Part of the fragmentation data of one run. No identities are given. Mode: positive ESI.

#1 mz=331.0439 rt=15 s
m/z (Th)	Relative
56.965	26.15
80.948	100.00
82.945	66.65
96.922	96.73
98.919	21.25
225.055	39.53
243.065	46.97
269.044	23.16
287.055	70.07
331.048	37.38

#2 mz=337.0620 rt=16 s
m/z (Th)	Relative
132.003	18.95
138.053	7.27
175.045	10.28
203.077	15.71
204.024	30.54
217.056	6.67
233.051	7.08
247.066	7.30
279.056	18.97
337.062	100.00

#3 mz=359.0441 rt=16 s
m/z (Th)	Relative
62.982	8.29
132.003	10.21
199.991	17.99
204.024	12.74
255.033	8.51
257.048	7.35
269.048	53.86
287.059	17.80
301.038	13.70
359.044	100.00

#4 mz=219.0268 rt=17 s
m/z (Th)	Relative
62.982	7.44
80.948	4.42
82.945	100.00
90.977	23.94
98.975	8.55
116.986	6.53
134.997	3.81
159.051	33.35
162.050	3.42
177.061	28.15

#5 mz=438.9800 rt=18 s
m/z (Th)	Relative
62.982	3.54
80.948	11.71
82.945	2.51
96.922	3.26
199.991	6.46
255.032	2.35
381.024	16.22
403.008	100.00
404.010	6.43

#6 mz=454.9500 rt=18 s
m/z (Th)	Relative
80.948	40.94
96.922	7.83
164.029	4.74
244.871	2.13
396.991	100.00
397.995	7.95
408.985	4.95
418.981	20.83
454.948	7.06

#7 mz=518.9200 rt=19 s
m/z (Th)	Relative
64.940	2.61
77.976	2.09
80.948	10.05
82.945	2.84
96.922	2.86
164.081	2.17
402.955	4.30
403.008	100.00
404.014	3.60
460.966	31.13

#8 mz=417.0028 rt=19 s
m/z (Th)	Relative
62.982	2.62
80.948	7.03
199.991	31.59
255.032	12.23
269.047	6.68
323.020	7.56
337.036	5.24
359.045	10.04
381.026	100.00
382.029	5.54

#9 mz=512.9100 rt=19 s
m/z (Th)	Relative
80.948	39.26
96.922	10.58
237.009	6.82
238.214	6.77
305.808	6.59
349.705	6.98
381.024	27.86
396.991	100.00
454.947	33.76
479.999	8.12

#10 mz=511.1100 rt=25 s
m/z (Th)	Relative
125.840	3.05
199.076	4.13
225.055	13.82
243.065	18.05
269.044	13.68
287.055	39.26
305.064	13.33
331.045	100.00
349.055	3.85
490.948	3.59

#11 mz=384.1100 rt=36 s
m/z (Th)	Relative
136.062	3.35
162.077	12.12
188.057	3.07
192.052	7.34
206.067	5.91
234.062	8.37
252.073	100.00
253.075	6.12

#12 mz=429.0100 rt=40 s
m/z (Th)	Relative
56.965	6.81
158.094	8.15
225.055	17.03
227.937	7.33
243.065	30.62
269.044	10.98
287.055	55.32
305.064	8.47
323.051	7.20
331.044	100.00

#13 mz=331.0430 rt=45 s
m/z (Th)	Relative
56.965	46.63
164.023	13.05
199.075	20.08
225.055	59.42
243.065	70.90
261.075	14.36
269.044	38.60
287.055	100.00
305.066	39.38
331.046	56.88

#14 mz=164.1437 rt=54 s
m/z (Th)	Relative
53.988	2.57
146.060	3.59
164.143	100.00

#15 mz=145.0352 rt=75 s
m/z (Th)	Relative
84.960	17.70
97.008	9.22
102.970	4.21
118.065	22.89
120.981	2.18
122.019	100.00

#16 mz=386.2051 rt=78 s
m/z (Th)	Relative
53.023	4.36
59.970	4.72
140.068	100.00
182.058	12.56
191.011	5.70
210.052	48.05
269.125	48.93

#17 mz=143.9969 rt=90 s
m/z (Th)	Relative
84.960	100.00
97.008	14.77
102.970	22.74
120.024	29.22
120.981	9.93
122.019	37.65

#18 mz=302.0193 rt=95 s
m/z (Th)	Relative
70.065	12.21
72.938	11.53
90.948	8.35
99.948	9.03
112.099	100.00
154.925	7.16
157.006	6.85
207.915	6.21
217.081	7.33
224.965	7.21

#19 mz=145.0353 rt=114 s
m/z (Th)	Relative
84.960	20.02
97.008	10.59
102.970	4.58
122.019	100.00

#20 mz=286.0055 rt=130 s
m/z (Th)	Relative
55.999	3.84
66.021	5.17
97.064	5.52
181.018	49.88
199.027	100.00
244.979	20.67
262.989	67.04
281.000	44.07
282.004	5.18

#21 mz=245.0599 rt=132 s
m/z (Th)	Relative
51.945	2.67
83.881	3.21
86.096	4.61
165.996	4.48
181.017	47.12
184.004	6.86
199.028	100.00
217.039	8.23
233.203	3.49

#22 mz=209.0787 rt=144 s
m/z (Th)	Relative
84.960	47.90
102.971	12.37
121.998	7.09
135.080	11.95
149.060	27.76
176.107	10.17
190.123	100.00
191.126	14.15
203.938	5.83
209.079	50.29

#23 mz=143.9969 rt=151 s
m/z (Th)	Relative
84.960	100.00
97.008	20.45
102.970	28.64
120.024	42.75
120.981	13.23
122.019	60.45

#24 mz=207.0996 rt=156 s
m/z (Th)	Relative
84.960	89.60
102.971	28.03
117.962	4.09
120.981	7.66
125.986	8.01
126.828	4.89
143.997	26.71
149.060	5.45
207.099	100.00

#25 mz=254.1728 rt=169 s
m/z (Th)	Relative
54.467	4.93
72.635	6.52
96.370	6.35
254.172	100.00

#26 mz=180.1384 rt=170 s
m/z (Th)	Relative
56.965	51.66
97.991	22.16
116.002	27.08
116.972	10.17
123.068	4.05
134.012	20.92
139.988	2.86
165.069	3.31
166.077	11.32
180.138	100.00

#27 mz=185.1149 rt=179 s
m/z (Th)	Relative
64.886	1.31
84.960	41.70
102.970	11.90
120.980	1.55
143.997	7.49
162.008	6.71
181.013	1.53
185.115	100.00

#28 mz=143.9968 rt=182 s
m/z (Th)	Relative
56.965	3.81
78.997	3.59
79.018	3.46
84.960	100.00
88.023	2.10
97.008	18.82
102.970	23.12
120.024	46.09
120.981	11.36
122.019	66.70

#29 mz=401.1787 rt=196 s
m/z (Th)	Relative
89.060	30.08
141.184	7.20
212.120	7.62
329.691	7.48
401.177	100.00

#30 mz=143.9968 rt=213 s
m/z (Th)	Relative
56.965	5.06
78.997	2.88
79.018	13.65
84.960	100.00
88.023	9.78
97.007	19.15
102.970	28.52
120.024	44.24
120.981	15.05
122.019	85.01

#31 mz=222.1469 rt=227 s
m/z (Th)	Relative
57.018	6.67
199.997	9.10
222.147	100.00

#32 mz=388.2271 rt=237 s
m/z (Th)	Relative
97.011	7.36
127.000	5.73
131.844	5.40
186.213	5.56
210.185	100.00
248.793	5.35
251.146	10.43
268.173	37.33
286.742	6.08
388.225	43.60

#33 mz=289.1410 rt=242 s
m/z (Th)	Relative
75.059	6.65
90.977	73.93
121.911	6.37
154.147	8.17
160.021	8.73
213.049	11.87
220.936	7.86
237.981	6.63
242.906	11.01
289.141	100.00

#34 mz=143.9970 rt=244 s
m/z (Th)	Relative
56.965	5.78
60.958	6.35
79.018	22.30
84.960	100.00
88.023	12.29
97.008	19.18
102.970	23.25
120.024	43.82
120.981	11.60
122.019	77.83

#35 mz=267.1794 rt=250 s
m/z (Th)	Relative
83.022	18.69
114.108	2.13
176.939	2.35
207.147	27.08
225.112	4.57
267.179	100.00

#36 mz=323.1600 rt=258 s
m/z (Th)	Relative
202.939	6.09
282.137	13.43
300.147	100.00
318.158	14.56

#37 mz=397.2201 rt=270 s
m/z (Th)	Relative
91.911	3.88
95.086	2.66
120.871	2.48
129.999	2.55
210.185	3.73
397.220	100.00

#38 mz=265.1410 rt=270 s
m/z (Th)	Relative
55.415	36.29
69.117	39.20
72.477	40.74
78.336	43.41
85.155	42.78
97.681	46.39
175.678	44.55
176.132	52.09
265.141	100.00

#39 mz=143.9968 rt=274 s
m/z (Th)	Relative
60.958	9.41
79.018	33.84
84.960	100.00
88.023	19.78
97.007	18.18
102.970	26.32
120.024	37.48
120.980	13.31
121.966	37.45
122.019	99.61

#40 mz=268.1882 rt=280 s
m/z (Th)	Relative
81.070	7.35
187.148	8.37
190.790	7.07
250.178	86.43
268.188	100.00

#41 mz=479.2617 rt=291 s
m/z (Th)	Relative
68.928	5.06
86.944	5.51
91.913	6.29
143.839	5.96
180.860	6.10
316.263	12.21
479.263	100.00

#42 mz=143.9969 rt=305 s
m/z (Th)	Relative
56.965	8.28
62.930	17.91
79.018	55.81
84.960	75.63
88.023	43.48
97.008	10.12
102.970	20.73
120.024	20.50
121.966	100.00
122.019	67.14

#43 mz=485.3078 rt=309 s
m/z (Th)	Relative
72.021	6.79
181.846	8.25
186.947	8.24
254.206	7.80
485.308	100.00

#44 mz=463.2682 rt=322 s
m/z (Th)	Relative
69.034	2.09
230.236	2.50
437.061	2.57
463.267	100.00

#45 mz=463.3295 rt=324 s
m/z (Th)	Relative
50.013	74.05
62.079	88.93
136.050	100.00
188.110	88.04
372.100	85.96

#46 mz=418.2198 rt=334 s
m/z (Th)	Relative
119.086	100.00
120.089	72.66
121.092	16.93
140.037	6.38

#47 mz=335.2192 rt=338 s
m/z (Th)	Relative
52.435	4.36
60.471	4.55
74.930	5.83
335.219	100.00

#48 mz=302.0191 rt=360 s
m/z (Th)	Relative
70.065	22.02
71.930	7.67
72.937	6.88
84.960	6.40
107.012	5.06
112.099	100.00
113.104	5.89
186.197	5.64
256.882	7.75
302.018	13.83

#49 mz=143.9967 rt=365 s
m/z (Th)	Relative
56.965	10.86
62.929	11.53
70.013	11.91
79.018	100.00
84.960	54.30
88.023	77.25
102.970	12.35
120.023	12.19
121.966	75.49
122.019	34.16

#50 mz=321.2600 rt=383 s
m/z (Th)	Relative
54.972	28.48
115.878	30.23
130.890	31.08
259.160	32.47
280.226	40.10
321.263	100.00

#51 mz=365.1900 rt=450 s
m/z (Th)	Relative
279.103	7.55
281.120	21.00
283.135	12.77
299.131	20.65
301.146	100.00
302.150	6.21
319.157	75.54
324.160	4.06
342.172	4.85
343.728	3.24

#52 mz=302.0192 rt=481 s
m/z (Th)	Relative
70.065	20.10
71.930	7.35
72.937	12.29
90.948	9.02
97.076	4.67
99.948	4.06
112.099	100.00
116.951	8.42
157.005	4.11
302.019	11.07

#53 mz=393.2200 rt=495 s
m/z (Th)	Relative
72.937	2.91
305.117	2.66
307.136	18.95
309.151	25.42
311.166	17.03
325.145	2.77
327.162	17.90
329.177	100.00
330.181	8.33
347.188	43.80

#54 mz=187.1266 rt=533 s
m/z (Th)	Relative
55.904	4.93
83.086	12.49
88.022	95.65
122.964	59.28
145.980	10.42
154.955	6.70
187.123	100.00

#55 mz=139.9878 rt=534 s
m/z (Th)	Relative
57.935	16.41
72.937	7.74
74.097	26.59
83.086	4.91
90.948	3.04
98.961	7.69
113.964	5.48
114.089	2.70
116.972	100.00
139.988	4.95

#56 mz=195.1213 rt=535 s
m/z (Th)	Relative
58.066	13.83
72.937	19.92
90.948	5.66
113.964	100.00
130.966	13.15
131.974	54.98
135.044	41.85
136.047	6.09
148.977	24.89
195.121	16.86

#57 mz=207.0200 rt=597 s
m/z (Th)	Relative
115.964	100.00
116.972	5.27
133.975	38.75
156.991	4.13
165.991	5.96
184.001	11.32

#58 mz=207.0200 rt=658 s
m/z (Th)	Relative
115.964	100.00
116.972	5.25
133.975	36.87
156.991	5.12
165.991	6.59
184.002	12.35

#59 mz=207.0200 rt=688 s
m/z (Th)	Relative
115.964	100.00
116.972	6.56
133.975	38.84
156.990	4.99
165.991	7.03
184.002	13.35

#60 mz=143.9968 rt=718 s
m/z (Th)	Relative
56.965	14.37
62.929	17.37
70.013	11.34
79.018	100.00
84.960	94.73
88.023	69.29
102.970	21.77
120.965	28.56
121.966	84.08
122.019	32.47

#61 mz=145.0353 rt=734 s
m/z (Th)	Relative
62.929	7.07
84.960	17.05
97.008	8.40
102.970	4.53
103.956	3.89
104.008	2.13
120.981	2.13
121.966	37.35
122.019	100.00

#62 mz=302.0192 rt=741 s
m/z (Th)	Relative
70.065	13.39
72.937	8.91
112.099	100.00
113.102	8.07
124.061	7.20
220.851	7.95
237.909	29.98
255.919	9.35
256.886	10.44
302.018	10.75

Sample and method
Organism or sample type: Homo sapiens
Instrument: Q Exactive
Study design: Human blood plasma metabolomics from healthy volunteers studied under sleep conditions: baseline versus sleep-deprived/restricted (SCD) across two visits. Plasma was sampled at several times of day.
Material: blood plasma
Sampling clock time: 23:15
Extract: methanol-water (4:1)
Time: Visit1
Clinical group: sleep deprivation
Method: C18 positive mode Q Exactive
Project: ONR Primary - Human-Plasma
